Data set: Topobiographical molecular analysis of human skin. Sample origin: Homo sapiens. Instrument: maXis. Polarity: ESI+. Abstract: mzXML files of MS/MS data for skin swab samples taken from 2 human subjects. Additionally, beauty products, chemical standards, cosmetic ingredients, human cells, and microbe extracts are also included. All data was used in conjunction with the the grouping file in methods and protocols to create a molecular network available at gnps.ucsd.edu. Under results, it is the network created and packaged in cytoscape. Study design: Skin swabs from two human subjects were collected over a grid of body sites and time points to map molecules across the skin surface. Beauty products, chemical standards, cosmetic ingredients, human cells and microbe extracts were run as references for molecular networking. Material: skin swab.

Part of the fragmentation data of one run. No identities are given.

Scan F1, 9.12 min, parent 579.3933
100.0869 282
105.0336 228
123.0471 217
139.0629 228
145.1249 217
157.1305 228
177.0881 228
195.1310 228
269.2324 228
322.8602 228
326.8342 239
337.0962 217
338.0971 217
340.3308 271
442.2894 228
537.4274 977
538.4304 423
577.3573 999

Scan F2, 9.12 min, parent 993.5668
111.0445 191
183.1024 305
201.1121 255
313.2366 553
513.3444 283
535.3269 340
536.3275 220
570.2598 198
621.4536 198
681.3789 510
683.3762 206
735.4248 255
736.4249 305
822.5314 241
823.5430 206
881.4835 999
882.4807 283
989.6445 198

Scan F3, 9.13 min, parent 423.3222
145.0937 261
147.1244 271
149.0202 456
150.0251 456
159.0979 293
185.1311 217
195.1236 261
200.0748 239
209.1837 217
251.0437 293
251.1287 239
284.2599 250
286.2612 228
303.0297 271
337.1052 999
338.1093 423
377.3286 271
421.3296 293

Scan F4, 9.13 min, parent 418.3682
94.0390 44
101.0599 41
107.0646 42
129.0524 41
145.1183 67
149.0219 51
163.1324 65
171.1348 70
239.2333 85
247.8784 41
248.2479 53
283.2617 999
284.2652 219
337.1054 67
401.2168 132
401.3582 90
402.2143 58
402.3515 44

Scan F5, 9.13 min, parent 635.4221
115.1093 353
173.1506 999
175.1297 240
185.1287 175
214.1548 199
231.1918 292
233.1740 248
269.7258 248
270.2141 179
272.1939 187
272.6964 187
289.2332 333
327.7585 179
347.2818 329
350.1876 199
615.4634 187
626.9742 179
633.4333 256

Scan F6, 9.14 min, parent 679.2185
274.1544 33
280.1585 31
283.2560 41
327.0754 33
337.1028 556
338.1062 130
363.2536 33
365.1335 999
366.1353 284
367.1400 38
381.2310 31
383.1384 33
439.2012 38
608.4033 37
663.4562 75
664.4579 38
677.4191 31

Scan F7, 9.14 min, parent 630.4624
111.0420 151
115.1110 172
159.1531 126
175.1284 151
255.1891 147
256.1942 118
283.2605 164
289.2290 201
291.2206 151
329.1554 151
341.2665 999
342.2695 495
359.2729 160
469.3135 134
487.3279 243
488.3271 180
613.4672 634
614.4672 210

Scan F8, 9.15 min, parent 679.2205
177.0886 52
193.1447 35
279.1271 36
283.2644 41
327.0733 35
337.1024 717
338.1049 158
339.1095 44
362.9049 44
365.1335 999
366.1353 329
367.1426 85
383.1407 39
439.1997 35
465.3405 43
495.2686 41
663.4531 69
664.4640 34

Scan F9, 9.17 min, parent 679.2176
141.1147 40
337.1014 589
338.1057 149
365.1339 999
366.1376 231
367.1395 42
377.1967 49
439.1979 32
663.4623 71
664.4545 39
677.5169 33

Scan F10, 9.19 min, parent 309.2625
95.0849 666
97.1020 732
106.0670 832
119.0811 666
136.0779 633
142.9938 766
143.1008 666
151.1082 766
157.0880 699
191.1823 633
193.1575 866
201.1081 666
202.1074 699
247.2401 732
275.0174 799
292.2188 832
307.1445 633
307.1898 999

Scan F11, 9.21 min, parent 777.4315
105.0289 482
111.0422 315
175.0121 648
177.0895 578
178.0896 561
327.1126 245
375.1256 298
377.1906 999
378.1931 236
399.1768 254
417.1883 964
418.1943 526
497.1548 508
498.1592 359
637.3118 272
638.3097 307
756.4920 272
775.5691 263

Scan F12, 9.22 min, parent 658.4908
97.1000 621
115.1076 488
133.0994 666
168.0860 599
173.1525 822
191.1327 511
233.9072 488
269.2449 711
307.2593 977
338.1161 555
341.2622 999
360.7640 577
397.3679 511
458.3541 577
463.3605 533
615.4698 555
654.9301 555
656.4963 533

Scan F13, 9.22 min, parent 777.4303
105.0306 368
143.0840 264
175.0069 233
177.0909 643
299.0588 245
327.1170 184
365.1381 306
377.1942 239
378.1960 337
399.1721 368
400.1835 270
417.1857 999
497.1491 282
635.4422 196
637.3114 257
756.4988 214
757.4972 300
775.5648 227

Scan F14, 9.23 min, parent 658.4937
131.0848 390
209.1144 359
215.1255 375
227.0917 359
231.2088 390
251.0361 375
307.2628 390
341.2666 999
355.2942 359
365.1305 593
366.1462 359
439.4207 359
443.3638 359
493.8864 375
521.2175 375
613.4694 468
655.4747 500
656.5104 390

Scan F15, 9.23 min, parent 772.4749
105.0326 226
111.0434 143
121.0635 92
177.0900 442
178.0902 58
225.1633 58
255.1553 150
284.0986 67
337.0998 122
365.1324 92
371.1124 62
377.1935 999
378.1956 292
417.1880 147
615.3331 104
755.4797 612
756.4860 315
757.4914 110

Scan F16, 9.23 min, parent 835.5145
132.9878 173
166.0123 201
173.1499 165
226.1698 165
243.1461 180
365.1333 999
366.1346 280
367.1409 201
449.3566 201
456.1518 201
495.2915 173
563.3551 216
709.4102 446
710.4183 266
814.6536 194
831.6029 187
832.6138 259
833.5249 194

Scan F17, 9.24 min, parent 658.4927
141.1112 600
177.0938 649
210.1191 699
262.1963 649
283.2650 574
284.2664 974
307.2611 849
321.1224 574
337.0994 999
337.1943 649
341.2651 600
351.8215 600
397.2453 600
412.3717 924
469.3120 675
487.3178 824
655.9877 724
656.4940 824

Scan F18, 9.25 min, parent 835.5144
129.0526 403
133.0832 348
233.1625 220
266.8721 248
270.2149 413
309.2761 495
365.1342 999
366.1411 467
430.2422 220
495.2986 559
496.2932 321
563.3521 229
583.2509 293
709.4177 697
831.6000 385
832.5809 321
832.6254 266
833.5519 321

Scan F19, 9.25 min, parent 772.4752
105.0310 170
153.0287 124
177.0895 547
178.0919 95
195.0947 72
337.1055 147
338.1032 72
365.1314 80
377.1930 999
378.1962 210
379.1986 99
399.1753 88
497.1472 90
633.4506 74
755.4839 499
756.4867 326
769.6161 78
770.0909 74

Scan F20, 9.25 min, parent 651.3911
121.0614 44
175.1256 48
177.0850 75
209.1128 48
211.1347 44
271.1504 46
279.1907 50
311.1505 46
313.1598 50
333.3101 46
336.1510 50
337.1026 999
338.1065 362
339.1009 50
361.2285 54
379.2715 46
494.2933 46
649.4568 48

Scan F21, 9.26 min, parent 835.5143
269.7087 164
292.1883 164
295.1900 215
309.2793 311
365.1328 559
366.1342 192
366.7746 164
449.3519 220
449.4342 158
495.2927 226
564.3539 175
689.9655 158
709.4117 999
711.4161 192
814.5580 192
831.5953 192
832.6060 209
833.5256 316

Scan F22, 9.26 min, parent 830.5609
101.0561 273
111.0432 642
129.0549 673
197.1161 305
255.1922 305
309.2782 347
327.2942 294
337.0983 431
341.2688 842
365.1299 557
366.3140 305
495.2768 337
542.3779 620
559.3716 347
563.3346 368
813.5688 452
827.4931 999
828.5037 400

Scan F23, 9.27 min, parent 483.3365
122.0654 93
138.9925 75
141.1077 210
165.1554 93
175.0132 999
176.0166 78
177.0198 96
193.0231 75
211.1031 89
289.1917 68
315.1761 50
320.8875 68
343.2121 68
357.2815 46
465.3728 68
480.2271 71
480.5613 57

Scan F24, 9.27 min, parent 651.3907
120.9893 52
121.1008 48
125.0999 61
177.1283 63
279.1776 48
283.2729 54
337.1026 999
338.0603 52
338.1071 228
339.1141 80
365.1318 48
380.2455 48
411.3677 72
465.3232 52
632.3898 48
647.4814 61
648.4793 176
649.4756 124

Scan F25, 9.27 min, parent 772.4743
105.0307 349
107.0522 105
111.0414 120
155.1033 101
177.0900 520
178.0931 146
225.0413 117
281.0466 111
337.1024 346
371.0970 105
377.1933 999
378.1973 301
417.1844 162
497.1587 143
755.4827 729
756.4853 206
757.4852 206
770.6037 108

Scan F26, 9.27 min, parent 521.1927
105.0318 638
141.1643 638
174.1588 611
177.0877 583
243.1060 527
252.0495 721
253.1301 527
283.1480 555
324.8959 527
355.0847 583
363.1739 805
365.1360 472
377.1836 361
378.1858 832
478.3039 999
482.2694 583
518.5052 555
519.4127 805

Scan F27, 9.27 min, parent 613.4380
91.0592 62
101.0623 79
105.0294 65
111.0410 90
129.0561 128
177.0900 209
201.1120 65
215.1241 109
255.1938 157
341.2670 999
342.2709 252
350.1902 68
389.7012 73
469.3174 152
477.3005 106
488.3202 106
569.3988 90
610.4568 92

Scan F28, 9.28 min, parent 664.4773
115.1109 390
231.1970 390
233.0812 314
233.1753 533
337.1065 409
365.1318 999
366.1406 295
553.3285 381
655.9875 723
656.4884 476
656.9818 324
658.4824 390
661.4510 362
661.5354 618
662.4011 314
662.4931 447
662.5510 438
662.8322 390

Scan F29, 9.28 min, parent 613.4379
101.0575 230
105.0315 88
111.0424 132
129.0516 249
135.1172 106
163.1508 99
177.0880 333
184.1207 99
255.1948 212
264.2610 113
283.2578 113
309.2809 143
341.2660 999
342.2691 124
473.2729 146
577.2901 95
595.3137 113
599.4420 113

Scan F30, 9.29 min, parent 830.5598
101.0578 546
111.0420 680
129.0512 659
309.2747 391
341.2692 999
509.3099 299
516.3979 299
541.3691 494
542.3757 381
583.2657 319
669.4184 340
687.4313 453
688.4319 309
709.4136 804
814.5707 402
815.5638 432
828.6141 443
828.6531 474

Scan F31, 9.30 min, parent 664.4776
155.1033 187
173.1512 510
231.1912 647
233.1752 266
325.1923 201
337.1051 259
365.1369 496
411.3808 194
552.3364 201
655.9956 999
656.4963 467
656.9898 237
658.4731 316
658.9791 374
660.5287 251
661.4507 259
662.5131 481
662.6011 223

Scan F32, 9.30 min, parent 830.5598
111.0448 578
129.0549 726
183.0982 265
255.1935 258
309.2832 383
341.2654 999
365.1334 359
541.3738 351
543.2876 297
563.3525 351
583.2613 273
670.4230 359
687.4241 390
709.4164 585
813.5659 476
814.5712 593
828.1484 336
828.6193 422

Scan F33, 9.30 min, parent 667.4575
115.1096 129
117.0878 99
173.1517 196
233.0780 51
327.7583 55
331.7368 55
337.1032 65
365.1374 91
445.3047 59
655.9995 152
656.5057 101
656.9954 61
658.2117 61
664.3793 93
664.5093 693
664.8030 61
665.0112 999
665.5107 410

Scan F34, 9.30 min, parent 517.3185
105.0300 140
117.0957 59
141.1053 59
145.0649 59
175.0125 66
177.0885 999
178.0922 158
251.0446 127
293.8934 74
366.1314 66
370.8141 56
377.1878 206
378.1888 87
379.1927 56
380.2068 64
478.3161 59
508.3288 61
515.3547 120

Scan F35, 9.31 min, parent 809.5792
115.0714 115
115.1096 132
117.0909 166
173.1495 242
203.1603 119
214.1442 119
217.1953 111
233.1730 162
281.2399 123
283.2609 999
284.2633 264
291.2171 106
341.2624 174
365.1342 404
499.3395 187
721.3243 123
806.5977 145
807.5373 136

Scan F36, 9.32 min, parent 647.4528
115.1141 83
123.9374 74
129.0556 67
191.1576 80
242.1367 70
249.1005 77
293.1371 77
300.2361 70
337.1016 999
338.1082 115
359.2742 74
377.2082 77
389.2263 135
404.3341 74
487.3210 83
509.3108 74
628.4769 106
645.4536 118

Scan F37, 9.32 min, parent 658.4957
115.0799 509
115.1141 815
134.1207 571
174.1537 509
185.1418 509
205.1146 509
233.1751 897
261.7105 571
283.2608 632
298.7394 917
337.1043 550
341.2610 693
347.2740 530
365.1317 999
430.2795 734
613.4641 550
656.5007 652
656.5856 550

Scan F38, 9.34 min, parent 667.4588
115.1098 94
117.0907 60
173.1529 152
174.1535 87
175.1343 65
231.1950 85
269.7198 55
337.1009 55
365.1330 56
655.9981 152
656.4967 128
656.9888 82
658.4675 60
658.9734 90
659.4857 60
664.5087 968
665.0078 999
665.5116 506

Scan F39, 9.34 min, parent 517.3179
105.0310 264
106.0323 69
111.0445 69
123.0455 78
175.0191 129
177.0895 999
178.0921 189
215.0299 75
251.0449 252
252.0492 90
261.1801 72
377.1858 939
378.1924 207
395.8835 72
429.8302 72
477.3077 78
478.3175 78
515.3505 105

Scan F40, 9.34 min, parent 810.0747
115.1077 324
173.1534 310
174.1562 222
175.1287 153
233.1713 291
269.7217 227
283.2598 999
284.2635 435
285.2670 157
341.2703 241
362.1584 139
365.1275 181
379.2477 143
499.3269 153
643.4269 176
705.5381 194
706.5389 143
801.1022 162

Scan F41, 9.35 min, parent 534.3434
113.0543 82
127.1115 86
141.1104 104
153.0673 107
203.8722 97
215.0237 82
243.9482 82
251.0450 433
252.0527 86
365.1355 104
370.8141 79
377.1845 999
378.1857 369
393.2376 79
395.1959 107
398.1336 82
517.3449 365
518.3448 118

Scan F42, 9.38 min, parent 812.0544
115.1082 164
117.0891 128
173.1524 249
175.1299 108
234.1720 115
283.2603 999
284.2625 249
323.1091 117
327.2513 123
341.2648 130
344.1520 112
360.1557 94
365.1336 110
808.6848 200
809.4988 97
809.6117 757
809.6837 317
810.1153 799

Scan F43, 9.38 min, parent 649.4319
117.0871 47
121.1030 45
135.1172 45
161.0977 43
191.1769 49
208.1181 45
231.2000 45
289.1917 57
337.1024 999
337.6656 53
338.1049 224
355.2802 82
356.3093 86
405.3223 49
550.8618 49
594.5312 47
646.4917 49
647.4969 59

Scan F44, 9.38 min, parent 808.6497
115.1061 94
173.1510 181
233.1755 131
243.1680 197
261.7106 100
269.7196 147
272.1948 140
283.2610 999
284.2629 253
289.2383 100
298.7339 106
299.7643 84
327.7583 84
365.1379 84
388.7715 87
417.3096 87
801.0894 84
804.0859 94

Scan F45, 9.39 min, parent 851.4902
91.0553 173
219.0539 173
261.2121 173
269.7085 210
283.2616 999
284.2752 323
313.2090 165
330.7235 188
337.1019 563
338.0976 255
365.1353 533
366.1405 188
395.1992 165
456.3135 173
796.9276 173
814.5804 165
848.5775 188
849.5756 338

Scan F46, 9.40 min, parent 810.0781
115.1112 151
117.0911 207
129.0525 93
133.0870 93
151.1057 76
173.1529 414
175.1314 88
231.1975 73
239.1389 71
282.1017 71
283.2600 999
284.2649 361
285.2697 126
341.2635 106
365.1360 151
377.1977 134
521.2067 71
807.0893 98

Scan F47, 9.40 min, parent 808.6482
115.1102 114
116.1124 117
117.0907 155
173.1530 403
174.1548 148
202.1130 114
214.1525 224
231.1923 152
233.1727 238
269.7178 231
270.2168 165
283.2610 999
284.2645 351
285.2710 148
327.7628 155
365.1331 217
541.3783 121
801.1013 117

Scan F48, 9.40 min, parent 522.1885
105.0274 258
106.0322 247
111.0444 294
131.0234 235
155.0983 247
188.9047 258
190.9157 247
193.1169 282
205.1088 258
264.1676 247
323.2905 999
324.2934 458
338.1405 317
351.9185 270
365.1428 258
507.4508 247
519.4019 352
520.4045 482

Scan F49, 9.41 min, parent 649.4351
130.0489 32
130.0762 33
145.0983 32
184.8875 33
298.7564 33
309.2764 42
314.2760 37
337.1023 999
338.1058 341
342.2651 55
343.2705 37
379.2448 37
406.2215 49
559.9136 30
646.4982 38
647.4920 37

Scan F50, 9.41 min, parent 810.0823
115.1092 98
117.0925 112
173.1520 264
233.1716 114
255.1597 63
283.2630 999
284.2615 138
284.3099 79
285.2666 86
323.1124 103
337.1030 77
341.2643 70
362.1628 98
365.1382 105
377.1926 238
541.3719 63
806.6578 72
808.5544 82

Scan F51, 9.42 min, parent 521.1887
105.0335 221
123.0448 345
130.1555 212
163.0719 230
177.1599 177
178.0899 168
184.8902 186
283.1813 230
284.7996 203
337.0957 212
366.1692 186
378.1852 274
383.2831 195
477.3263 177
479.4048 212
481.3570 186
507.4503 212
519.3983 999

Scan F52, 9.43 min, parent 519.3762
91.0535 83
105.0322 312
106.0335 142
135.1150 79
177.0895 999
177.1259 83
178.0905 312
179.0956 79
251.0280 92
263.1636 75
322.1711 83
377.1877 320
378.1928 117
477.3125 137
499.2274 71
516.2670 83
517.3597 100
517.4289 75

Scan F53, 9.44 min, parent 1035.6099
111.0401 444
247.1340 510
281.2611 422
341.2813 577
427.3033 444
549.3559 599
695.3864 466
713.4330 444
783.3760 599
909.5299 999
910.5114 666
911.5654 510
1028.1896 466
1030.6582 488
1031.7216 710
1031.8010 799
1032.7145 488
1033.7386 666

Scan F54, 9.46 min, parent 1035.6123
119.0856 634
201.0915 512
222.0867 463
338.1667 463
368.1204 609
437.2030 463
485.3925 463
509.2891 487
513.3397 463
563.3530 658
710.4097 877
763.4576 975
764.4500 512
909.5000 560
909.5436 999
911.5258 609
1031.7325 512
1032.2712 780

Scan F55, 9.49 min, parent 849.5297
106.0323 431
142.1109 470
175.0389 549
204.9183 490
205.1973 510
215.1346 470
283.2588 999
284.2646 686
325.2294 490
509.3047 921
577.3730 588
578.4120 510
582.4116 451
597.4146 451
723.4278 608
724.4301 627
807.9839 588
846.6137 510

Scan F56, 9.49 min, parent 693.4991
115.1087 402
117.0883 525
119.0856 258
173.1512 999
233.1727 309
243.9408 340
249.1478 464
255.2279 361
256.2396 268
278.7261 278
283.2601 258
337.0986 361
353.0736 319
365.1411 464
521.2235 330
685.0099 536
691.4545 278
691.5270 278

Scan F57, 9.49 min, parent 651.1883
105.0356 30
183.0997 50
243.9408 30
271.0884 33
285.8611 40
291.2240 30
295.1852 35
311.2869 52
312.2870 50
337.1029 999
338.1058 203
339.1082 90
365.8882 35
387.3187 33
514.3353 37
649.3868 35
649.4589 289
649.6279 40

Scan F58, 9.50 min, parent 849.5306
111.0431 491
149.1425 436
174.1405 454
259.1280 436
269.7122 854
283.2597 854
284.2650 618
331.1797 454
355.2799 690
362.2616 436
509.3095 654
533.4045 690
577.3640 709
723.4250 600
724.4323 999
830.4515 491
845.6132 472
847.5726 581

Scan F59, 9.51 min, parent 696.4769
115.1079 70
173.1499 63
281.2414 97
283.2619 56
291.2207 61
301.2017 66
372.2450 52
381.1101 63
417.3018 54
685.0187 97
685.5329 79
687.4842 91
692.5954 54
693.2234 57
693.5316 999
694.0290 741
694.5322 249
694.6150 57

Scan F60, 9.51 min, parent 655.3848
105.0326 326
123.0471 279
126.1049 221
169.0879 240
177.0896 768
241.2560 230
261.1868 307
295.1868 269
311.2877 336
312.2953 451
337.1029 999
338.1039 903
339.1082 634
363.2575 230
405.2426 240
425.3535 250
513.3845 317
652.4831 375

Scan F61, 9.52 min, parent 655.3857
105.0299 241
106.0328 324
123.0428 277
151.1060 287
177.0903 999
178.0894 342
266.0483 296
311.2934 509
312.2957 536
313.2971 305
337.1051 916
338.1069 962
339.1075 314
340.1102 250
365.1283 314
379.1917 314
514.4280 296
653.4800 324

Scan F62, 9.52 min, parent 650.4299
101.0580 48
105.0318 171
177.0891 999
178.0896 150
239.2337 44
255.2289 53
311.2915 875
312.2932 201
337.1035 965
338.1060 184
339.1086 64
377.1931 342
378.1995 138
379.2007 39
511.3971 173
633.4332 73
647.4500 40
648.4688 51

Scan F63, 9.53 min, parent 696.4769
115.1106 90
173.1526 141
174.1531 60
175.1367 85
233.1779 67
255.2320 101
256.2346 72
265.2512 63
309.2793 85
338.1101 63
685.0148 81
685.5203 89
686.0201 78
687.5029 62
693.3801 63
693.5282 999
694.0316 890
694.5331 281

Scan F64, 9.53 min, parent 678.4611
283.2607 58
337.1024 400
338.1058 101
365.1337 999
366.1370 192
367.1384 70
676.6095 36

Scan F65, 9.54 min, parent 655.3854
95.0463 125
151.1110 135
177.0874 251
271.2721 120
278.1823 176
279.2312 130
283.2622 140
295.1867 135
311.2904 171
328.3206 125
337.1010 507
338.0060 125
338.1051 999
339.1071 140
462.8869 125
522.2069 120
611.4582 130
652.4617 135

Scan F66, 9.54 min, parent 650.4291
105.0320 105
153.1192 47
177.0896 428
178.0919 123
243.9317 49
277.1421 49
295.1939 56
307.2427 67
311.2921 338
312.2975 63
337.1031 999
338.1083 278
339.1120 61
377.1989 121
511.3924 90
647.4460 63
648.4406 89
648.5757 60

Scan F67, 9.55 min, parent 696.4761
107.0853 51
115.1097 191
117.0887 119
173.1516 102
231.1941 93
233.1710 80
283.2549 50
337.0928 65
365.1361 115
621.4032 53
685.0123 122
685.5145 71
686.5386 56
693.5307 784
694.0317 999
694.2049 86
694.2557 54
694.5325 464

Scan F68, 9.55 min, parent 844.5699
102.0604 310
111.0437 425
129.0529 987
228.1902 333
243.9411 287
256.1922 287
341.2685 999
342.2684 402
405.3390 299
429.2499 344
509.3056 321
555.3871 574
577.3742 367
827.5890 838
828.5962 333
829.5723 333
841.6638 367
842.6053 310

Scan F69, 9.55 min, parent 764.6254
177.0878 149
225.0745 92
233.1681 88
235.1226 92
282.2660 88
283.2622 999
284.2643 356
285.2701 149
290.7157 103
291.2210 100
306.8978 107
323.2943 134
331.2849 88
365.1322 103
380.1570 96
426.2729 107
435.7995 92
762.6426 138

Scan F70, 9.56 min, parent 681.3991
105.0291 43
177.0884 64
337.1032 500
337.3082 39
338.1038 117
338.3074 43
339.1075 39
365.1338 999
366.1354 348
367.1399 50
383.1326 32
678.4902 33

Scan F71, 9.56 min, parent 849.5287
101.0580 599
111.0436 426
129.0498 786
255.1907 639
283.2629 733
341.2628 559
342.2610 466
343.2698 546
509.3031 799
510.3066 453
577.3690 759
578.3675 666
723.4243 812
724.4252 652
808.0045 453
845.6131 999
846.6185 493
847.6243 453

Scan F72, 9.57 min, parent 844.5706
111.0422 563
129.0544 999
213.1622 214
215.1267 278
307.1555 214
313.1709 206
341.2633 808
342.2684 293
469.3080 293
509.3112 460
555.3967 365
557.3045 301
577.3715 214
701.4463 309
723.4301 270
827.5742 515
828.5952 555
840.6754 309

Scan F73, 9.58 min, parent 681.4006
177.0892 61
178.0912 35
337.1016 497
338.1035 133
338.3097 37
339.1085 34
365.1340 999
366.1357 290
367.1381 45

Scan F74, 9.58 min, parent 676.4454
105.0314 147
177.0888 604
178.0900 58
283.2598 38
337.1021 464
337.3080 331
338.1060 132
338.3104 59
339.3142 64
365.1335 999
366.1389 154
377.1951 140
466.3582 40
537.4118 97
538.4152 58
659.4499 56
660.4453 38
673.5087 37
